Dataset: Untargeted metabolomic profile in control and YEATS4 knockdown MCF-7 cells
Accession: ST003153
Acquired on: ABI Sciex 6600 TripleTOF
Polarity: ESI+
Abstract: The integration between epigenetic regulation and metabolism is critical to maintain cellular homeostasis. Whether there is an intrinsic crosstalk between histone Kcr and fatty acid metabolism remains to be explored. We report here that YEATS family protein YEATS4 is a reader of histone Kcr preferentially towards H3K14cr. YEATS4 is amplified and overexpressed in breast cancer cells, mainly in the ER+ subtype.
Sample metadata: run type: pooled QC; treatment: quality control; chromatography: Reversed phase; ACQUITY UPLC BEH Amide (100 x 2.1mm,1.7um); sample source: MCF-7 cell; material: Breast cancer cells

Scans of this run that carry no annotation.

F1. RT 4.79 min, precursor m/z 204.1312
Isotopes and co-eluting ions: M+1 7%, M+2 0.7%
(43.019 m/z, 3),(57.035 m/z, 2),(60.083 m/z, 9),(85.037 m/z, 100),(144.107 m/z, 2)

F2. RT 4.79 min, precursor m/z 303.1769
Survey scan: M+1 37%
(60.082 m/z, 4),(85.032 m/z, 100),(86.100 m/z, 5)

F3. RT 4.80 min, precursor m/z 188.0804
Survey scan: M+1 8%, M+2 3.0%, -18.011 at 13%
(53.038 m/z, 2),(55.055 m/z, 2),(56.965 m/z, 4),(58.994 m/z, 10),(65.040 m/z, 19),(70.997 m/z, 4),(72.082 m/z, 17),(84.086 m/z, 2),(85.015 m/z, 2),(87.029 m/z, 6),(96.083 m/z, 2),(97.013 m/z, 4),(99.028 m/z, 36),(100.078 m/z, 12),(106.065 m/z, 9),(107.076 m/z, 30),(114.095 m/z, 3),(115.056 m/z, 2),(118.068 m/z, 5),(138.040 m/z, 9),(139.049 m/z, 100),(140.055 m/z, 41),(143.078 m/z, 2),(146.925 m/z, 4),(152.057 m/z, 41),(170.068 m/z, 98)

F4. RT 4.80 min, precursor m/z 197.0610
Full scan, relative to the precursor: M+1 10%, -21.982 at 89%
(54.036 m/z, 6),(56.966 m/z, 100),(57.967 m/z, 6),(67.980 m/z, 6),(70.069 m/z, 6),(70.959 m/z, 16),(72.083 m/z, 6),(72.939 m/z, 18),(81.004 m/z, 6),(82.031 m/z, 9),(83.983 m/z, 6),(84.967 m/z, 6),(93.999 m/z, 15),(94.982 m/z, 6),(96.997 m/z, 12),(99.029 m/z, 6),(106.070 m/z, 6),(108.014 m/z, 23),(108.997 m/z, 6),(110.033 m/z, 9),(114.951 m/z, 15),(122.098 m/z, 6),(126.028 m/z, 9),(137.112 m/z, 9),(139.049 m/z, 9),(142.959 m/z, 43),(152.934 m/z, 12),(170.070 m/z, 9)

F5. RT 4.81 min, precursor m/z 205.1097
(43.019 m/z, 2),(60.082 m/z, 8),(61.087 m/z, 2),(85.030 m/z, 100),(86.034 m/z, 55),(100.022 m/z, 7),(145.108 m/z, 2)

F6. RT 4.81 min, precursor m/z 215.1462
(56.965 m/z, 2),(60.085 m/z, 2),(61.085 m/z, 2),(70.064 m/z, 5),(72.083 m/z, 100),(85.030 m/z, 55),(86.035 m/z, 26),(98.979 m/z, 5),(100.029 m/z, 3),(116.067 m/z, 2),(145.109 m/z, 3),(154.941 m/z, 2)

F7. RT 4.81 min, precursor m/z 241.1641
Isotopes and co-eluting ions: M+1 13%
(58.066 m/z, 24),(70.067 m/z, 5),(72.083 m/z, 2),(84.084 m/z, 11),(98.100 m/z, 1),(98.978 m/z, 48),(128.113 m/z, 7),(144.104 m/z, 1),(168.105 m/z, 1),(196.105 m/z, 12),(213.168 m/z, 1),(241.163 m/z, 100)

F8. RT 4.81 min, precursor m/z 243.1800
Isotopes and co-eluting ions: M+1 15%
(58.065 m/z, 11),(70.067 m/z, 2),(72.081 m/z, 3),(81.034 m/z, 2),(84.086 m/z, 5),(98.095 m/z, 2),(98.978 m/z, 9),(100.973 m/z, 2),(116.108 m/z, 3),(128.112 m/z, 2),(143.125 m/z, 3),(152.114 m/z, 2),(196.105 m/z, 3),(197.171 m/z, 100),(198.126 m/z, 2),(241.170 m/z, 23),(243.180 m/z, 61)

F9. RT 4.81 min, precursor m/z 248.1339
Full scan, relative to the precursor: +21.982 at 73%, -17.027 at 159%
(45.033 m/z, 8),(56.965 m/z, 4),(60.083 m/z, 4),(70.067 m/z, 100),(71.051 m/z, 4),(71.950 m/z, 4),(81.997 m/z, 12),(85.029 m/z, 27),(86.066 m/z, 8),(93.996 m/z, 4),(97.073 m/z, 4),(97.915 m/z, 4),(98.978 m/z, 4),(99.859 m/z, 4),(102.953 m/z, 4),(109.974 m/z, 4),(112.012 m/z, 4),(113.072 m/z, 72),(114.056 m/z, 60),(115.092 m/z, 12),(116.076 m/z, 8),(118.949 m/z, 8),(119.055 m/z, 4),(159.079 m/z, 16),(185.092 m/z, 8),(188.013 m/z, 8),(197.179 m/z, 12),(243.180 m/z, 32)

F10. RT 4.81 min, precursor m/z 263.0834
(40.966 m/z, 5),(54.985 m/z, 5),(56.966 m/z, 5),(59.049 m/z, 9),(60.056 m/z, 14),(70.064 m/z, 5),(72.083 m/z, 9),(82.008 m/z, 5),(85.030 m/z, 100),(86.032 m/z, 36),(96.055 m/z, 5),(104.995 m/z, 5),(113.075 m/z, 5),(114.056 m/z, 5),(116.919 m/z, 5),(121.044 m/z, 5),(132.983 m/z, 5),(137.090 m/z, 5),(143.004 m/z, 5),(145.057 m/z, 14),(146.054 m/z, 5),(158.065 m/z, 5),(159.073 m/z, 5),(161.038 m/z, 5),(163.974 m/z, 5),(181.087 m/z, 5),(186.091 m/z, 5),(263.085 m/z, 27)

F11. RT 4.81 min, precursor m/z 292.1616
(55.056 m/z, 7),(57.065 m/z, 2),(59.032 m/z, 2),(72.081 m/z, 100),(76.040 m/z, 13),(85.033 m/z, 2),(86.034 m/z, 5),(100.043 m/z, 34),(105.065 m/z, 2),(115.053 m/z, 2),(117.082 m/z, 2),(118.088 m/z, 42),(123.083 m/z, 5),(126.098 m/z, 2),(133.069 m/z, 10),(140.057 m/z, 2),(146.898 m/z, 2),(154.189 m/z, 2),(156.858 m/z, 2),(157.075 m/z, 2),(162.930 m/z, 2),(168.074 m/z, 2),(168.211 m/z, 2),(171.070 m/z, 2),(175.071 m/z, 2),(177.038 m/z, 2),(213.755 m/z, 2),(214.209 m/z, 2)

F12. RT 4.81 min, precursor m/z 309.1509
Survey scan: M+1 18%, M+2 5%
(81.047 m/z, 3),(122.075 m/z, 43),(140.055 m/z, 3),(170.070 m/z, 100),(188.081 m/z, 36)

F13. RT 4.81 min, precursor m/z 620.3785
(122.075 m/z, 57),(139.052 m/z, 3),(140.060 m/z, 4),(152.057 m/z, 4),(170.070 m/z, 100),(188.081 m/z, 82),(620.373 m/z, 16)

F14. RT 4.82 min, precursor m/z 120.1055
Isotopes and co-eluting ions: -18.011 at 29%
(43.018 m/z, 12),(44.053 m/z, 4),(55.057 m/z, 3),(58.066 m/z, 100),(59.075 m/z, 39),(60.083 m/z, 9),(61.031 m/z, 4),(72.081 m/z, 3),(74.100 m/z, 4),(77.039 m/z, 4),(91.054 m/z, 5),(102.096 m/z, 98),(103.058 m/z, 8)

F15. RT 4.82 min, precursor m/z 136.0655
(41.039 m/z, 6),(43.044 m/z, 2),(45.053 m/z, 2),(55.019 m/z, 2),(58.066 m/z, 12),(59.072 m/z, 4),(61.984 m/z, 2),(65.041 m/z, 25),(74.092 m/z, 2),(77.045 m/z, 4),(89.042 m/z, 2),(91.057 m/z, 100),(92.027 m/z, 6),(93.035 m/z, 2),(94.044 m/z, 4),(102.093 m/z, 13),(107.049 m/z, 18),(109.014 m/z, 6),(112.041 m/z, 2),(113.127 m/z, 2),(117.062 m/z, 2),(118.071 m/z, 2),(119.039 m/z, 23),(120.100 m/z, 2),(136.065 m/z, 12)

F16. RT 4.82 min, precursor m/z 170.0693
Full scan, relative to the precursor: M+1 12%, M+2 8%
(53.044 m/z, 2),(54.036 m/z, 5),(56.964 m/z, 2),(58.998 m/z, 5),(65.041 m/z, 14),(68.049 m/z, 2),(70.082 m/z, 5),(70.997 m/z, 5),(80.056 m/z, 2),(81.049 m/z, 2),(83.065 m/z, 5),(85.012 m/z, 7),(86.017 m/z, 2),(91.053 m/z, 5),(92.055 m/z, 2),(97.015 m/z, 7),(98.021 m/z, 7),(99.031 m/z, 7),(106.067 m/z, 5),(107.077 m/z, 5),(124.091 m/z, 12),(135.066 m/z, 7),(136.026 m/z, 7),(138.043 m/z, 18),(139.050 m/z, 100),(140.060 m/z, 5),(152.057 m/z, 19),(170.073 m/z, 27)

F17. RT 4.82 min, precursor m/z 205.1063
(43.017 m/z, 2),(60.083 m/z, 10),(61.084 m/z, 4),(85.030 m/z, 100),(86.035 m/z, 78),(100.022 m/z, 11),(118.065 m/z, 2),(145.106 m/z, 3)

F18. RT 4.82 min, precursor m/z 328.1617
(57.034 m/z, 18),(59.070 m/z, 12),(60.083 m/z, 12),(61.088 m/z, 6),(70.027 m/z, 6),(72.083 m/z, 6),(74.009 m/z, 12),(85.029 m/z, 100),(86.031 m/z, 45),(100.021 m/z, 25),(102.085 m/z, 6),(111.013 m/z, 6),(116.071 m/z, 12),(118.051 m/z, 6),(119.162 m/z, 6),(120.061 m/z, 6),(128.054 m/z, 6),(134.032 m/z, 6),(142.056 m/z, 6),(145.113 m/z, 6),(146.059 m/z, 12),(150.060 m/z, 12),(156.039 m/z, 18),(169.039 m/z, 12),(170.058 m/z, 12),(213.026 m/z, 12),(269.158 m/z, 12),(287.142 m/z, 25)

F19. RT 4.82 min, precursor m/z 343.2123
(70.067 m/z, 100),(72.080 m/z, 20),(79.995 m/z, 20),(84.881 m/z, 20),(86.103 m/z, 20),(87.057 m/z, 20),(106.876 m/z, 20),(137.072 m/z, 20),(154.020 m/z, 20),(155.091 m/z, 60),(167.815 m/z, 20),(169.141 m/z, 40),(170.022 m/z, 20),(172.952 m/z, 40),(173.088 m/z, 20),(178.105 m/z, 20),(183.076 m/z, 20),(203.048 m/z, 20),(205.025 m/z, 20),(214.007 m/z, 20),(214.983 m/z, 20),(220.049 m/z, 20),(229.172 m/z, 20),(230.124 m/z, 40),(236.033 m/z, 20),(236.217 m/z, 20),(239.975 m/z, 20),(240.238 m/z, 20)

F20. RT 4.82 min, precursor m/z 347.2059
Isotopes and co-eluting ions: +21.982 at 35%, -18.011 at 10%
(70.069 m/z, 17),(72.083 m/z, 51),(74.062 m/z, 34),(75.056 m/z, 34),(84.048 m/z, 34),(86.096 m/z, 69),(87.057 m/z, 34),(101.075 m/z, 34),(115.056 m/z, 34),(122.073 m/z, 17),(125.061 m/z, 17),(128.110 m/z, 34),(130.055 m/z, 69),(143.122 m/z, 34),(147.083 m/z, 100),(150.834 m/z, 17),(153.031 m/z, 17),(154.081 m/z, 17),(155.070 m/z, 17),(156.018 m/z, 17),(163.990 m/z, 17),(167.191 m/z, 17),(169.140 m/z, 17),(170.047 m/z, 51),(173.135 m/z, 34),(176.935 m/z, 34),(248.133 m/z, 51),(287.144 m/z, 34)

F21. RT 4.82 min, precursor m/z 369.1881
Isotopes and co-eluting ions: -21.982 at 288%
(56.967 m/z, 33),(61.094 m/z, 33),(70.067 m/z, 33),(79.034 m/z, 33),(86.096 m/z, 33),(103.091 m/z, 33),(105.118 m/z, 33),(116.074 m/z, 33),(128.932 m/z, 33),(130.053 m/z, 33),(169.132 m/z, 67),(188.007 m/z, 67),(190.845 m/z, 33),(202.809 m/z, 33),(204.038 m/z, 33),(205.806 m/z, 33),(223.975 m/z, 33),(236.143 m/z, 33),(241.945 m/z, 33),(248.155 m/z, 33),(251.944 m/z, 33),(254.110 m/z, 100),(256.041 m/z, 33),(260.889 m/z, 33),(268.142 m/z, 100),(287.130 m/z, 67),(307.196 m/z, 67),(369.187 m/z, 100)

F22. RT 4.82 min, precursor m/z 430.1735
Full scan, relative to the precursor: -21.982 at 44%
(67.879 m/z, 12),(71.089 m/z, 12),(85.033 m/z, 23),(98.975 m/z, 12),(116.077 m/z, 23),(120.067 m/z, 12),(129.060 m/z, 12),(136.062 m/z, 35),(145.042 m/z, 12),(156.187 m/z, 12),(160.032 m/z, 12),(161.909 m/z, 12),(198.064 m/z, 12),(239.079 m/z, 12),(252.089 m/z, 12),(253.114 m/z, 12),(255.120 m/z, 23),(268.114 m/z, 23),(270.779 m/z, 12),(271.072 m/z, 12),(273.115 m/z, 12),(276.063 m/z, 12),(291.066 m/z, 12),(293.129 m/z, 12),(298.131 m/z, 12),(298.857 m/z, 12),(302.182 m/z, 12),(430.173 m/z, 100)

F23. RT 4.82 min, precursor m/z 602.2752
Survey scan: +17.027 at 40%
(71.087 m/z, 50),(138.053 m/z, 100),(161.874 m/z, 50),(219.972 m/z, 50),(272.026 m/z, 50),(314.698 m/z, 100),(339.951 m/z, 50),(356.188 m/z, 50),(373.387 m/z, 50),(383.148 m/z, 50),(391.164 m/z, 43),(392.939 m/z, 43),(393.463 m/z, 43),(393.971 m/z, 43),(394.247 m/z, 43),(422.114 m/z, 50),(427.040 m/z, 50),(429.241 m/z, 50),(430.191 m/z, 100),(444.177 m/z, 43),(444.400 m/z, 43),(445.132 m/z, 43),(447.198 m/z, 50),(480.120 m/z, 50),(487.040 m/z, 50),(488.070 m/z, 50),(575.216 m/z, 50),(584.859 m/z, 50)

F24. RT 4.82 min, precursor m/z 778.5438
(50.920 m/z, 19),(116.070 m/z, 100),(141.175 m/z, 19),(152.184 m/z, 19),(209.828 m/z, 19),(235.179 m/z, 19),(368.232 m/z, 19),(375.222 m/z, 19),(481.313 m/z, 19),(522.923 m/z, 19),(542.367 m/z, 16),(544.240 m/z, 16),(546.820 m/z, 16),(547.442 m/z, 16),(550.794 m/z, 16),(551.045 m/z, 16),(565.589 m/z, 19),(588.801 m/z, 19),(602.269 m/z, 19),(603.062 m/z, 19),(607.422 m/z, 38),(631.634 m/z, 19),(659.308 m/z, 19),(662.256 m/z, 19),(663.482 m/z, 94),(719.168 m/z, 19),(724.208 m/z, 19),(778.548 m/z, 56)

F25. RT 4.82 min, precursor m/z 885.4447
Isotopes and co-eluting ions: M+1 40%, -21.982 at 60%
(146.074 m/z, 20),(171.197 m/z, 20),(225.741 m/z, 20),(250.961 m/z, 20),(268.943 m/z, 20),(302.739 m/z, 20),(318.837 m/z, 20),(346.792 m/z, 20),(351.327 m/z, 20),(354.842 m/z, 20),(357.090 m/z, 20),(371.849 m/z, 20),(380.339 m/z, 20),(401.840 m/z, 20),(439.327 m/z, 20),(442.712 m/z, 20),(450.234 m/z, 20),(453.057 m/z, 20),(453.817 m/z, 20),(459.475 m/z, 20),(467.474 m/z, 20),(479.978 m/z, 20),(493.381 m/z, 20),(505.220 m/z, 20),(518.408 m/z, 20),(548.982 m/z, 20),(607.616 m/z, 20),(885.446 m/z, 100)

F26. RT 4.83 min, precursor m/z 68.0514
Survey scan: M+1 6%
(40.028 m/z, 14),(40.925 m/z, 14),(41.041 m/z, 64),(42.039 m/z, 32),(46.945 m/z, 14),(51.968 m/z, 14),(53.495 m/z, 14),(54.020 m/z, 14),(54.196 m/z, 14),(54.626 m/z, 14),(55.050 m/z, 14),(55.166 m/z, 14),(55.508 m/z, 14),(55.842 m/z, 14),(56.404 m/z, 14),(56.804 m/z, 14),(57.202 m/z, 14),(57.643 m/z, 14),(58.192 m/z, 14),(59.941 m/z, 14),(60.586 m/z, 14),(62.184 m/z, 16),(62.591 m/z, 14),(62.922 m/z, 16),(64.044 m/z, 14),(65.008 m/z, 14),(66.237 m/z, 16),(68.052 m/z, 100)

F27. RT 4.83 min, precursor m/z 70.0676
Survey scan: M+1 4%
(41.038 m/z, 10),(42.035 m/z, 2),(43.055 m/z, 8),(44.050 m/z, 2),(53.039 m/z, 2),(54.035 m/z, 1),(68.052 m/z, 10),(70.068 m/z, 100)

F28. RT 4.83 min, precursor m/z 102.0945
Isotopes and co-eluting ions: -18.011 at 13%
(40.014 m/z, 2),(41.039 m/z, 5),(42.036 m/z, 5),(43.058 m/z, 5),(44.051 m/z, 2),(44.980 m/z, 5),(46.995 m/z, 7),(49.909 m/z, 2),(50.941 m/z, 2),(51.893 m/z, 2),(55.024 m/z, 2),(57.034 m/z, 2),(57.893 m/z, 2),(58.066 m/z, 100),(58.924 m/z, 2),(59.074 m/z, 21),(59.930 m/z, 2),(61.035 m/z, 2),(61.985 m/z, 2),(66.069 m/z, 2),(67.053 m/z, 2),(68.052 m/z, 2),(69.102 m/z, 2),(70.068 m/z, 28),(72.046 m/z, 7),(90.904 m/z, 2),(93.873 m/z, 2),(102.097 m/z, 2)

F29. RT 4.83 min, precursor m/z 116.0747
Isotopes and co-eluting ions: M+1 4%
(43.055 m/z, 2),(68.051 m/z, 2),(70.070 m/z, 100)

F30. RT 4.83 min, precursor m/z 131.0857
(42.034 m/z, 4),(44.050 m/z, 4),(68.051 m/z, 2),(70.068 m/z, 100)
